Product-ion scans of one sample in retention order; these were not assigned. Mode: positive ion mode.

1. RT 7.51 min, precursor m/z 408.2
<pre>
408.2 (100)
343.9 (10)
231.9 (10)
373.3 (10)
148.1 (10)
352.2 (9)
304.0 (9)
134.0 (8)
239.2 (8)
372.2 (8)
362.9 (8)
378.7 (8)
406.2 (8)
288.5 (7)
319.2 (7)
348.2 (7)
130.0 (7)
372.0 (7)
365.7 (7)
119.9 (7)
194.1 (7)
235.1 (7)
292.1 (7)
346.5 (7)
406.2 (7)
64.9 (7)
179.1 (7)
336.9 (6)
382.9 (6)
385.2 (6)
390.3 (6)
165.1 (6)
273.2 (6)
290.6 (6)
371.2 (6)
203.0 (6)
</pre>

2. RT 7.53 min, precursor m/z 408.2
<pre>
408.2 (100)
292.9 (19)
406.2 (17)
360.9 (15)
308.2 (13)
351.1 (13)
388.2 (13)
338.4 (12)
143.8 (11)
301.9 (11)
375.7 (11)
376.2 (11)
390.2 (11)
378.2 (11)
195.1 (10)
310.8 (10)
126.1 (10)
307.2 (10)
366.7 (10)
373.2 (10)
235.1 (10)
271.1 (10)
347.8 (10)
370.0 (10)
273.0 (9)
294.2 (9)
318.9 (9)
359.2 (9)
366.8 (9)
208.1 (9)
374.2 (9)
406.3 (9)
202.0 (9)
224.9 (9)
257.1 (9)
321.2 (9)
</pre>

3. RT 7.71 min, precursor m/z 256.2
<pre>
256.3 (100)
214.9 (6)
106.5 (4)
159.1 (4)
233.1 (4)
240.1 (4)
68.1 (4)
190.2 (4)
157.1 (4)
170.1 (4)
236.1 (4)
240.2 (4)
50.7 (4)
123.1 (4)
186.0 (4)
234.1 (4)
196.9 (3)
129.1 (3)
217.0 (3)
217.7 (3)
195.1 (3)
197.0 (3)
121.1 (3)
122.1 (3)
204.9 (3)
187.0 (3)
137.9 (3)
212.6 (3)
173.9 (3)
189.2 (3)
212.9 (3)
229.9 (3)
239.1 (3)
49.1 (3)
115.9 (3)
195.9 (3)
</pre>

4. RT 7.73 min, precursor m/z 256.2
<pre>
256.3 (100)
200.0 (5)
223.7 (5)
154.8 (4)
226.6 (4)
99.1 (4)
225.7 (4)
227.1 (4)
125.6 (4)
112.1 (4)
214.0 (4)
229.0 (4)
103.1 (4)
122.0 (4)
123.1 (4)
129.1 (4)
241.2 (4)
218.1 (4)
50.1 (4)
60.3 (3)
221.1 (3)
237.1 (3)
237.2 (3)
102.1 (3)
204.0 (3)
229.7 (3)
235.9 (3)
186.0 (3)
207.2 (3)
212.9 (3)
195.9 (3)
213.0 (3)
229.6 (3)
243.0 (3)
165.2 (3)
199.0 (3)
</pre>

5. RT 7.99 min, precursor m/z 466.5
<pre>
466.5 (100)
168.1 (26)
353.3 (20)
466.6 (13)
351.3 (11)
139.9 (11)
108.8 (8)
180.1 (8)
281.7 (8)
466.8 (8)
215.1 (8)
308.1 (8)
391.2 (8)
173.3 (8)
399.1 (8)
153.0 (7)
188.1 (7)
199.1 (7)
264.1 (7)
302.2 (7)
378.2 (7)
331.2 (7)
389.2 (7)
424.2 (7)
111.1 (7)
154.1 (7)
235.2 (7)
247.1 (7)
262.9 (7)
306.9 (7)
308.9 (7)
330.9 (7)
354.3 (7)
464.8 (7)
135.0 (7)
352.3 (7)
</pre>

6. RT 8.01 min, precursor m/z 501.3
<pre>
501.4 (100)
362.9 (21)
227.0 (18)
288.9 (13)
468.3 (8)
166.1 (7)
181.1 (7)
384.7 (7)
107.6 (7)
403.2 (6)
367.8 (6)
209.1 (6)
430.2 (6)
168.0 (6)
400.9 (6)
467.3 (6)
366.9 (6)
374.0 (6)
384.9 (6)
176.1 (6)
219.1 (6)
497.3 (6)
463.2 (6)
389.2 (5)
435.8 (5)
435.9 (5)
465.2 (5)
159.0 (5)
286.9 (5)
293.1 (5)
371.2 (5)
382.8 (5)
386.8 (5)
495.6 (5)
298.2 (5)
443.9 (5)
</pre>

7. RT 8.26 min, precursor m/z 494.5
<pre>
494.6 (100)
288.9 (11)
227.0 (6)
305.3 (5)
171.1 (5)
200.4 (5)
424.9 (5)
310.2 (4)
135.0 (4)
356.9 (4)
226.1 (4)
181.1 (4)
271.3 (4)
159.0 (4)
350.9 (4)
448.3 (4)
413.9 (4)
426.3 (4)
288.6 (4)
139.5 (4)
258.0 (4)
427.2 (4)
170.0 (3)
126.9 (3)
300.9 (3)
220.9 (3)
453.1 (3)
493.0 (3)
187.2 (3)
228.0 (3)
362.9 (3)
453.8 (3)
289.9 (3)
381.3 (3)
384.8 (3)
494.3 (3)
</pre>

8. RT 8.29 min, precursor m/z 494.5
<pre>
494.6 (100)
288.9 (17)
220.9 (7)
430.9 (7)
227.0 (7)
424.9 (5)
281.0 (5)
253.1 (5)
159.0 (5)
150.0 (5)
362.9 (5)
494.3 (4)
291.2 (4)
491.3 (4)
159.0 (4)
321.1 (4)
299.1 (4)
251.2 (4)
296.9 (4)
380.2 (4)
391.0 (4)
222.1 (4)
294.9 (4)
458.2 (4)
494.2 (4)
494.4 (4)
166.1 (4)
472.2 (4)
125.1 (3)
181.1 (3)
442.8 (3)
492.2 (3)
494.2 (3)
193.1 (3)
261.1 (3)
273.0 (3)
</pre>

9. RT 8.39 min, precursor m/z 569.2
<pre>
569.2 (100)
362.9 (21)
227.0 (19)
498.9 (11)
430.9 (11)
288.9 (10)
208.2 (9)
354.9 (8)
240.1 (8)
408.8 (8)
526.8 (8)
525.8 (7)
238.1 (7)
208.0 (7)
488.7 (7)
543.3 (7)
569.3 (7)
205.1 (7)
294.9 (7)
433.9 (7)
487.8 (7)
263.6 (7)
328.1 (7)
324.1 (6)
159.0 (6)
328.1 (6)
331.1 (6)
333.1 (6)
405.8 (6)
283.9 (6)
304.2 (6)
179.1 (6)
332.2 (6)
363.9 (6)
512.8 (6)
424.1 (6)
</pre>

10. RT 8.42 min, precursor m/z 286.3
<pre>
286.3 (100)
220.9 (12)
284.3 (8)
268.3 (6)
284.3 (5)
268.9 (4)
97.4 (4)
121.1 (4)
124.5 (4)
126.4 (4)
174.0 (3)
186.4 (3)
145.9 (3)
187.1 (3)
238.0 (3)
262.1 (3)
286.3 (3)
183.2 (3)
239.0 (3)
224.2 (3)
267.2 (3)
284.3 (3)
164.9 (3)
203.3 (3)
243.1 (3)
247.4 (3)
172.2 (3)
183.3 (3)
189.2 (3)
252.0 (3)
281.9 (3)
113.1 (3)
127.1 (3)
168.5 (3)
211.4 (3)
284.1 (3)
</pre>

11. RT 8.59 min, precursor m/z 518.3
<pre>
518.3 (100)
515.4 (43)
516.4 (20)
516.4 (15)
480.8 (12)
108.0 (9)
507.3 (9)
243.9 (9)
395.2 (9)
272.2 (8)
302.2 (8)
246.1 (8)
358.2 (8)
278.2 (8)
141.1 (8)
482.3 (8)
486.3 (8)
197.1 (7)
409.3 (7)
109.1 (7)
243.7 (7)
277.2 (7)
508.5 (7)
515.8 (7)
170.1 (7)
207.1 (7)
441.3 (7)
489.5 (7)
515.9 (7)
219.1 (7)
279.2 (7)
491.0 (7)
353.1 (7)
431.1 (7)
511.9 (7)
518.4 (7)
</pre>

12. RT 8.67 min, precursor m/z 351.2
<pre>
351.3 (100)
313.3 (17)
349.2 (13)
288.9 (12)
227.0 (10)
284.9 (10)
331.3 (10)
314.8 (9)
348.3 (9)
281.9 (9)
307.4 (9)
261.1 (9)
314.3 (9)
351.2 (8)
152.1 (8)
281.2 (8)
290.1 (8)
305.9 (8)
282.9 (8)
222.0 (7)
227.1 (7)
304.2 (7)
333.3 (7)
153.9 (7)
308.1 (7)
216.9 (7)
282.3 (7)
331.3 (7)
304.1 (7)
91.0 (7)
141.1 (7)
197.0 (7)
347.3 (7)
199.2 (7)
279.2 (7)
162.1 (6)
</pre>

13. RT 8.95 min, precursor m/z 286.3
<pre>
284.3 (100)
286.3 (83)
220.9 (9)
187.7 (4)
63.7 (3)
254.1 (3)
243.9 (3)
120.0 (3)
74.5 (3)
125.1 (3)
241.2 (3)
221.3 (3)
187.1 (3)
271.9 (3)
195.5 (3)
248.9 (3)
70.7 (3)
148.9 (3)
263.6 (3)
80.4 (3)
146.4 (3)
247.1 (3)
284.6 (3)
102.1 (3)
140.0 (3)
158.2 (3)
282.7 (3)
133.8 (2)
184.6 (2)
221.2 (2)
111.1 (2)
258.4 (2)
286.1 (2)
141.2 (2)
177.1 (2)
268.3 (2)
</pre>

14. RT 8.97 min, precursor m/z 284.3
<pre>
284.3 (100)
240.2 (5)
125.6 (4)
277.4 (4)
232.6 (4)
102.1 (4)
71.1 (3)
234.8 (3)
243.4 (3)
284.2 (3)
113.7 (3)
241.0 (3)
244.1 (3)
248.0 (3)
268.3 (3)
122.0 (3)
149.1 (3)
219.3 (3)
122.0 (3)
220.9 (3)
235.1 (3)
275.6 (3)
145.0 (3)
284.4 (3)
130.1 (3)
198.8 (3)
202.9 (3)
78.3 (3)
159.0 (3)
236.6 (3)
248.3 (3)
284.4 (3)
66.2 (3)
108.0 (3)
279.2 (3)
84.3 (3)
</pre>

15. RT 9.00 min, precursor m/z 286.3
<pre>
286.3 (100)
284.3 (32)
284.3 (11)
220.9 (6)
242.6 (4)
268.3 (4)
161.1 (4)
254.1 (4)
248.5 (4)
193.1 (4)
217.2 (4)
187.1 (3)
106.8 (3)
222.9 (3)
52.3 (3)
247.3 (3)
268.3 (3)
286.1 (3)
220.4 (3)
121.6 (3)
184.9 (3)
269.2 (3)
188.0 (3)
284.2 (3)
161.0 (3)
234.2 (3)
179.3 (3)
190.9 (3)
113.1 (3)
147.0 (3)
286.0 (3)
192.9 (3)
193.2 (3)
267.3 (3)
149.0 (2)
224.8 (2)
</pre>

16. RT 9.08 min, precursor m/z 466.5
<pre>
466.5 (100)
242.3 (13)
351.3 (9)
299.1 (8)
466.6 (8)
318.3 (7)
62.0 (6)
242.9 (6)
464.6 (6)
258.9 (6)
280.7 (6)
381.3 (6)
329.2 (5)
464.6 (5)
212.3 (5)
230.9 (5)
447.3 (4)
</pre>

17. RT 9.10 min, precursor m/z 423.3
<pre>
423.3 (100)
288.9 (18)
227.0 (10)
324.1 (9)
220.9 (9)
295.2 (8)
385.2 (7)
421.7 (5)
188.4 (5)
234.7 (5)
178.1 (5)
131.0 (5)
389.2 (4)
420.3 (4)
101.2 (4)
247.6 (4)
274.1 (4)
287.0 (4)
146.7 (4)
352.9 (4)
168.0 (4)
308.9 (4)
218.9 (4)
178.2 (4)
207.1 (4)
359.2 (4)
421.2 (4)
421.3 (4)
393.3 (4)
169.1 (4)
355.1 (4)
357.1 (4)
332.2 (4)
381.0 (4)
88.3 (4)
222.1 (4)
</pre>

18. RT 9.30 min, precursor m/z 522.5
<pre>
522.6 (100)
520.6 (15)
520.3 (10)
496.6 (9)
448.8 (9)
494.6 (9)
237.1 (8)
340.9 (8)
507.4 (8)
251.2 (8)
422.3 (8)
486.8 (8)
97.1 (8)
243.2 (8)
195.1 (7)
391.1 (7)
480.5 (7)
184.2 (7)
320.9 (7)
420.2 (7)
424.6 (7)
152.9 (7)
239.3 (7)
390.8 (7)
489.8 (7)
133.1 (7)
216.9 (7)
462.3 (7)
503.8 (7)
288.1 (7)
467.8 (7)
111.1 (6)
159.0 (6)
362.9 (6)
389.1 (6)
520.4 (6)
</pre>

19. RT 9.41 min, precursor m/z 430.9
<pre>
227.0 (100)
159.0 (25)
429.3 (15)
400.4 (12)
431.3 (11)
228.0 (8)
337.0 (8)
363.2 (8)
389.3 (7)
263.1 (7)
144.7 (7)
181.9 (7)
122.7 (7)
159.9 (7)
226.8 (7)
319.2 (7)
72.6 (6)
99.8 (6)
362.3 (6)
142.0 (6)
206.2 (6)
391.8 (6)
389.8 (6)
410.3 (6)
328.1 (6)
141.0 (6)
209.8 (6)
230.0 (6)
168.1 (6)
365.2 (6)
429.3 (6)
157.0 (5)
157.1 (5)
185.1 (5)
292.9 (5)
200.9 (5)
</pre>

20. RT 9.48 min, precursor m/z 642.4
<pre>
642.4 (100)
227.0 (9)
640.6 (8)
301.2 (6)
526.8 (6)
169.1 (6)
305.2 (6)
588.8 (5)
607.9 (5)
436.8 (5)
437.9 (5)
610.9 (5)
95.1 (5)
576.0 (5)
438.2 (5)
621.6 (5)
506.8 (5)
609.9 (5)
623.6 (5)
505.2 (5)
507.2 (5)
639.9 (5)
642.7 (5)
276.2 (5)
209.0 (4)
442.9 (4)
473.2 (4)
406.9 (4)
506.9 (4)
640.4 (4)
135.1 (4)
310.9 (4)
334.2 (4)
507.0 (4)
561.8 (4)
159.0 (4)
</pre>

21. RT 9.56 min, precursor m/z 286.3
<pre>
286.3 (100)
220.9 (10)
284.3 (6)
284.3 (6)
272.7 (4)
224.6 (4)
176.1 (4)
286.3 (3)
68.7 (3)
284.4 (3)
199.9 (3)
243.9 (3)
258.2 (3)
125.7 (3)
161.1 (3)
268.3 (3)
151.7 (3)
146.6 (3)
230.9 (3)
113.1 (3)
152.2 (3)
157.1 (3)
184.9 (3)
209.0 (3)
215.9 (3)
283.2 (3)
286.2 (3)
179.6 (3)
124.7 (3)
243.1 (3)
212.9 (2)
263.9 (2)
188.6 (2)
113.6 (2)
281.0 (2)
286.1 (2)
</pre>

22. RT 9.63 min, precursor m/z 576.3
<pre>
576.4 (100)
574.4 (9)
573.9 (8)
573.4 (7)
362.9 (6)
226.9 (5)
209.1 (4)
168.0 (4)
554.7 (4)
576.7 (3)
505.9 (3)
550.0 (3)
566.4 (3)
553.3 (3)
159.0 (3)
164.9 (3)
488.7 (3)
161.0 (3)
218.9 (3)
356.9 (3)
561.0 (3)
140.1 (3)
304.9 (3)
565.9 (3)
540.8 (3)
290.1 (3)
343.3 (3)
372.9 (3)
375.2 (3)
444.8 (3)
221.1 (3)
336.1 (3)
573.3 (3)
220.9 (3)
306.9 (3)
509.0 (3)
</pre>

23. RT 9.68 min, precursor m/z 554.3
<pre>
554.4 (100)
430.9 (21)
226.9 (13)
551.6 (9)
552.4 (7)
326.9 (5)
443.3 (5)
551.9 (5)
214.2 (5)
550.6 (5)
362.9 (5)
255.2 (5)
274.1 (5)
135.0 (5)
420.9 (5)
421.9 (5)
543.9 (5)
404.9 (5)
484.8 (5)
115.1 (5)
415.3 (5)
418.4 (5)
317.5 (4)
411.8 (4)
498.9 (4)
352.9 (4)
513.8 (4)
155.1 (4)
186.0 (4)
210.6 (4)
236.9 (4)
305.2 (4)
424.9 (4)
542.4 (4)
552.3 (4)
</pre>

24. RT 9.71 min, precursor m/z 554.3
<pre>
554.4 (100)
551.4 (8)
508.8 (6)
554.6 (6)
551.9 (5)
227.0 (5)
241.0 (5)
362.9 (5)
416.9 (5)
518.3 (5)
417.2 (5)
537.0 (5)
133.1 (5)
443.8 (5)
221.1 (4)
554.7 (4)
195.1 (4)
554.2 (4)
288.9 (4)
352.9 (4)
551.3 (4)
282.1 (4)
509.6 (4)
552.3 (4)
263.1 (4)
351.0 (4)
486.9 (4)
537.5 (4)
552.6 (4)
159.0 (4)
203.0 (4)
366.1 (4)
543.9 (4)
551.6 (4)
552.4 (4)
367.3 (4)
</pre>

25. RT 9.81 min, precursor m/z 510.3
<pre>
510.3 (100)
508.6 (27)
373.7 (8)
306.9 (6)
510.6 (5)
441.3 (4)
436.0 (4)
254.6 (4)
188.1 (4)
355.9 (4)
374.2 (4)
510.5 (4)
492.8 (3)
373.2 (3)
451.8 (3)
133.1 (3)
439.2 (3)
380.3 (3)
242.1 (3)
493.5 (3)
507.3 (3)
268.0 (3)
410.5 (3)
226.9 (3)
507.8 (3)
317.6 (3)
397.2 (3)
256.3 (3)
417.8 (3)
487.8 (3)
159.0 (3)
232.1 (3)
507.9 (3)
251.3 (3)
481.1 (3)
377.2 (3)
</pre>

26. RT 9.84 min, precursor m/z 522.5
<pre>
522.6 (100)
520.6 (20)
159.0 (12)
208.5 (11)
395.2 (8)
190.9 (8)
268.3 (8)
306.9 (8)
488.8 (8)
322.9 (8)
225.1 (8)
270.3 (8)
184.9 (7)
215.2 (7)
320.9 (7)
446.9 (7)
520.8 (7)
460.3 (7)
519.8 (7)
507.4 (6)
252.9 (6)
510.8 (6)
519.3 (6)
</pre>

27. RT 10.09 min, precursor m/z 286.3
<pre>
286.3 (100)
284.3 (14)
284.3 (6)
286.2 (5)
240.2 (4)
243.1 (4)
280.4 (4)
130.7 (4)
238.0 (3)
235.9 (3)
159.0 (3)
268.3 (3)
284.2 (3)
128.9 (3)
261.6 (3)
197.0 (3)
202.9 (3)
220.0 (3)
139.1 (3)
171.3 (3)
259.1 (3)
98.1 (3)
221.9 (3)
245.9 (3)
217.8 (3)
104.6 (3)
121.4 (3)
191.2 (3)
220.9 (3)
221.1 (3)
69.9 (2)
135.2 (2)
217.4 (2)
218.6 (2)
243.9 (2)
261.9 (2)
</pre>

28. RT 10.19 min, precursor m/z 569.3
<pre>
569.4 (100)
227.0 (25)
362.9 (15)
430.9 (10)
235.1 (5)
294.9 (5)
159.0 (5)
566.6 (5)
498.9 (3)
70.3 (3)
242.3 (3)
457.3 (3)
99.0 (3)
569.6 (3)
45.3 (3)
543.7 (3)
533.8 (3)
567.6 (3)
479.2 (3)
510.0 (3)
566.4 (3)
548.1 (3)
272.7 (2)
125.3 (2)
141.7 (2)
229.0 (2)
410.3 (2)
566.8 (2)
118.0 (2)
214.6 (2)
444.9 (2)
526.8 (2)
288.9 (2)
312.2 (2)
350.3 (2)
569.2 (2)
</pre>

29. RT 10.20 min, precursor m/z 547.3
<pre>
305.1 (100)
193.0 (41)
306.1 (34)
323.2 (31)
194.0 (12)
545.4 (12)
163.4 (11)
159.0 (10)
250.7 (10)
349.3 (10)
117.1 (10)
307.1 (10)
488.8 (10)
545.6 (9)
232.9 (9)
544.5 (9)
510.8 (9)
211.0 (8)
362.8 (8)
51.2 (8)
113.1 (8)
376.8 (8)
68.0 (8)
114.1 (8)
162.3 (8)
306.1 (8)
235.1 (8)
273.1 (7)
398.8 (7)
93.3 (7)
131.6 (7)
133.1 (7)
253.9 (7)
529.0 (7)
435.3 (6)
544.4 (5)
</pre>

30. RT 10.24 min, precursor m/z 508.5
<pre>
508.6 (100)
227.0 (20)
306.9 (13)
159.0 (12)
254.3 (6)
505.3 (6)
400.8 (6)
441.3 (6)
227.0 (6)
240.9 (6)
256.3 (6)
344.8 (5)
485.0 (5)
308.9 (5)
362.9 (5)
276.8 (5)
288.1 (5)
415.3 (5)
442.8 (5)
444.2 (5)
496.9 (5)
258.9 (5)
284.2 (5)
301.9 (5)
375.8 (5)
253.9 (5)
376.9 (5)
261.1 (5)
304.3 (5)
339.8 (5)
482.0 (5)
508.5 (5)
297.2 (5)
343.4 (5)
413.3 (5)
441.2 (5)
</pre>

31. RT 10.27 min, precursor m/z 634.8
<pre>
569.4 (100)
362.9 (51)
430.9 (37)
227.0 (32)
570.4 (24)
498.9 (14)
159.0 (7)
633.1 (6)
631.4 (5)
431.9 (5)
363.9 (5)
566.9 (5)
499.9 (5)
632.4 (5)
200.3 (4)
634.4 (4)
363.7 (4)
554.9 (4)
343.1 (4)
362.2 (4)
301.9 (4)
263.1 (4)
431.8 (4)
562.9 (4)
632.6 (4)
292.2 (3)
569.6 (3)
92.1 (3)
63.2 (3)
273.2 (3)
492.3 (3)
216.8 (3)
429.8 (3)
498.8 (3)
322.0 (3)
470.2 (3)
</pre>

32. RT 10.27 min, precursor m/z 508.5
<pre>
508.6 (100)
227.0 (14)
439.8 (11)
274.0 (11)
318.8 (10)
260.2 (10)
287.0 (9)
255.3 (9)
280.9 (9)
379.9 (9)
100.6 (9)
308.9 (8)
256.3 (8)
306.9 (8)
270.9 (8)
434.9 (8)
466.2 (8)
215.8 (8)
272.9 (8)
254.3 (7)
447.8 (7)
184.9 (7)
369.9 (7)
352.4 (7)
451.4 (6)
461.3 (6)
506.3 (6)
256.3 (6)
</pre>

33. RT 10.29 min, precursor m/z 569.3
<pre>
569.4 (100)
227.0 (11)
362.9 (8)
430.9 (6)
294.9 (4)
159.0 (3)
457.3 (2)
567.6 (2)
228.0 (2)
431.9 (2)
569.3 (2)
363.9 (1)
467.5 (1)
235.1 (1)
443.0 (1)
503.3 (1)
567.0 (1)
134.1 (1)
344.6 (1)
372.7 (1)
399.5 (1)
428.2 (1)
169.1 (1)
276.2 (1)
243.7 (1)
442.3 (1)
300.0 (1)
432.0 (1)
566.5 (1)
286.9 (1)
372.7 (1)
409.8 (1)
231.1 (1)
257.1 (1)
338.4 (1)
412.8 (1)
</pre>

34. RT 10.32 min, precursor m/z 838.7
<pre>
227.0 (100)
566.9 (22)
159.0 (22)
362.9 (18)
430.9 (17)
229.0 (17)
498.9 (16)
446.9 (14)
294.9 (13)
702.9 (11)
737.8 (10)
388.9 (10)
570.5 (10)
91.0 (10)
185.1 (10)
703.0 (10)
838.5 (10)
634.9 (8)
116.8 (8)
364.9 (8)
570.4 (8)
65.9 (8)
266.0 (8)
517.0 (8)
538.1 (8)
306.9 (7)
782.2 (7)
569.4 (7)
749.8 (7)
801.0 (7)
838.9 (7)
362.9 (7)
369.2 (7)
425.9 (7)
381.9 (7)
636.9 (7)
</pre>

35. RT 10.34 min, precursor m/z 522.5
<pre>
522.6 (100)
320.9 (12)
520.6 (10)
388.9 (7)
227.0 (6)
216.9 (5)
184.9 (4)
322.1 (4)
218.9 (4)
210.2 (4)
359.5 (3)
283.3 (3)
352.9 (3)
519.6 (3)
522.8 (3)
348.6 (3)
387.0 (3)
318.9 (3)
519.8 (3)
522.5 (3)
437.2 (3)
320.8 (3)
520.3 (3)
216.7 (3)
260.4 (3)
270.3 (3)
321.9 (3)
386.9 (3)
490.3 (3)
452.4 (3)
173.4 (3)
201.1 (3)
207.2 (3)
271.9 (3)
437.8 (3)
456.8 (3)
</pre>

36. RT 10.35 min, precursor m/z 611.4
<pre>
569.4 (100)
570.4 (41)
611.4 (23)
571.4 (14)
457.3 (13)
200.9 (13)
227.0 (12)
251.1 (7)
306.9 (7)
282.9 (7)
569.9 (7)
588.4 (7)
374.9 (7)
608.9 (7)
541.3 (7)
611.5 (7)
362.9 (6)
283.3 (6)
391.9 (6)
576.4 (6)
159.0 (6)
388.8 (6)
545.1 (6)
275.2 (6)
473.9 (5)
115.1 (5)
345.1 (5)
472.8 (5)
157.7 (5)
473.0 (5)
271.0 (5)
404.9 (5)
576.9 (5)
608.7 (5)
458.3 (5)
</pre>

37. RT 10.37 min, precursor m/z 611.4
<pre>
569.4 (100)
570.4 (28)
227.0 (24)
611.4 (22)
576.4 (13)
571.4 (11)
569.4 (9)
200.9 (9)
220.2 (8)
159.5 (7)
260.9 (7)
457.3 (7)
345.1 (7)
409.8 (7)
570.3 (7)
611.3 (7)
259.5 (7)
330.1 (6)
143.0 (6)
404.9 (6)
569.5 (6)
609.0 (6)
336.9 (5)
574.8 (5)
577.9 (5)
252.9 (5)
510.6 (5)
608.4 (5)
432.9 (5)
571.4 (5)
</pre>

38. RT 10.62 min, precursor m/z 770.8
<pre>
227.0 (100)
498.9 (49)
430.9 (39)
362.9 (30)
566.9 (30)
634.9 (26)
499.9 (12)
567.9 (10)
635.9 (10)
702.9 (10)
159.0 (9)
431.9 (9)
692.2 (7)
770.4 (6)
701.6 (6)
767.5 (6)
173.3 (6)
231.2 (6)
463.3 (6)
221.9 (6)
704.6 (6)
228.0 (5)
242.1 (5)
354.9 (5)
363.9 (5)
544.5 (5)
257.0 (5)
432.9 (5)
634.2 (5)
500.4 (5)
148.9 (5)
356.2 (5)
285.3 (5)
324.7 (5)
497.3 (5)
568.9 (5)
</pre>

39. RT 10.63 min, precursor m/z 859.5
<pre>
441.3 (100)
442.3 (30)
227.0 (27)
430.9 (15)
592.8 (14)
320.9 (13)
439.3 (13)
380.8 (10)
315.1 (10)
443.3 (9)
851.9 (9)
660.8 (9)
719.9 (9)
438.5 (9)
515.9 (8)
456.8 (8)
491.7 (8)
336.9 (8)
76.3 (8)
440.5 (8)
423.0 (7)
442.4 (7)
634.9 (7)
398.8 (7)
688.2 (7)
793.5 (7)
269.0 (7)
310.9 (7)
467.5 (7)
498.9 (7)
159.0 (7)
420.9 (7)
443.8 (7)
660.8 (7)
672.7 (7)
814.6 (7)
</pre>

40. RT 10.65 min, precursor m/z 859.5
<pre>
441.3 (100)
442.3 (68)
227.0 (39)
438.5 (20)
320.9 (20)
362.9 (17)
438.2 (16)
442.2 (15)
105.7 (15)
104.4 (14)
623.0 (12)
321.2 (12)
438.5 (12)
524.8 (12)
599.3 (12)
857.7 (12)
172.6 (11)
333.2 (10)
443.3 (10)
513.8 (10)
556.0 (10)
778.8 (10)
436.5 (10)
159.0 (9)
482.3 (9)
596.8 (9)
661.8 (9)
855.7 (9)
160.0 (9)
347.7 (9)
252.9 (9)
283.1 (9)
406.9 (9)
430.9 (9)
444.3 (9)
584.1 (9)
</pre>

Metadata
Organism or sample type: Cyanobacteria
Mass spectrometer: maXis
Preparation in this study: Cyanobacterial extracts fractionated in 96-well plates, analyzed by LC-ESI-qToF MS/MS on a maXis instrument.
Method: LC-ESI-qToF MS/MS, maXis
Data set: Cyanobacteria
